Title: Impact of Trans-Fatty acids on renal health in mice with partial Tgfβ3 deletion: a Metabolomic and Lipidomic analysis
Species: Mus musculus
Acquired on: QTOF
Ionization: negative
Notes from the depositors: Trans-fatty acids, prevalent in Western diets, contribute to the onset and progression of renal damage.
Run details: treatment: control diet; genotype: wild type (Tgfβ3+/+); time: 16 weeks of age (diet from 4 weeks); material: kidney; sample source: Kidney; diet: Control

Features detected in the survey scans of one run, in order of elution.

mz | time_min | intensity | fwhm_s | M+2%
152.995 | 0.18 | 1.0e3 | 15 | -
336.866 | 0.25 | 1.3e3 | 14 | -
176.950 | 0.27 | 1.0e3 | 15 | -
235.926 | 0.30 | 1.9e3 | 5 | -
221.974 | 0.33 | 1.4e3 | 16 | -
310.985 | 0.33 | 1.1e3 | 23 | -
218.886 | 0.35 | 1.2e3 | 10 | -
253.935 | 0.40 | 1.1e3 | 9 | -
221.968 | 0.43 | 1.5e3 | 12 | -
256.934 | 0.43 | 1.2e3 | 30 | -
158.988 | 0.52 | 1.4e3 | 16 | -
256.954 | 0.52 | 1.3e3 | 30 | -
335.861 | 0.62 | 3.2e3 | 4 | -
453.788 | 0.62 | 2.8e3 | 4 | -
408.790 | 0.62 | 2.8e3 | 4 | -
159.981 | 0.62 | 2.6e3 | 6 | -
130.888 | 0.62 | 2.2e3 | 4 | -
138.907 | 0.62 | 1.9e3 | 5 | -
207.920 | 0.62 | 1.7e3 | 4 | -
306.909 | 0.62 | 1.6e3 | 5 | -
288.936 | 0.62 | 1.6e3 | 4 | -
322.884 | 0.62 | 1.2e3 | 6 | -
208.917 | 0.62 | 1.0e3 | 26 | -
263.866 | 0.63 | 2.9e3 | 5 | -
144.943 | 0.63 | 2.3e3 | 6 | -
188.934 | 0.63 | 1.7e3 | 7 | -
115.990 | 0.63 | 1.5e3 | 5 | -
215.865 | 0.63 | 1.4e3 | 4 | -
521.774 | 0.63 | 1.3e3 | 5 | -
292.981 | 0.63 | 1.1e3 | 5 | -
171.875 | 0.63 | 1.0e3 | 5 | -
104.929 | 0.65 | 2.8e3 | 6 | -
226.966 | 0.65 | 2.3e3 | 5 | -
57.962 | 0.65 | 1.4e3 | 6 | -
666.004 | 0.65 | 1.1e3 | 5 | -
520.911 | 0.67 | 3.1e3 | 5 | -
242.944 | 0.67 | 1.5e3 | 6 | -
297.901 | 0.67 | 1.5e3 | 5 | -
378.082 | 0.70 | 2.9e3 | 5 | -
394.054 | 0.70 | 1.9e3 | 4 | -
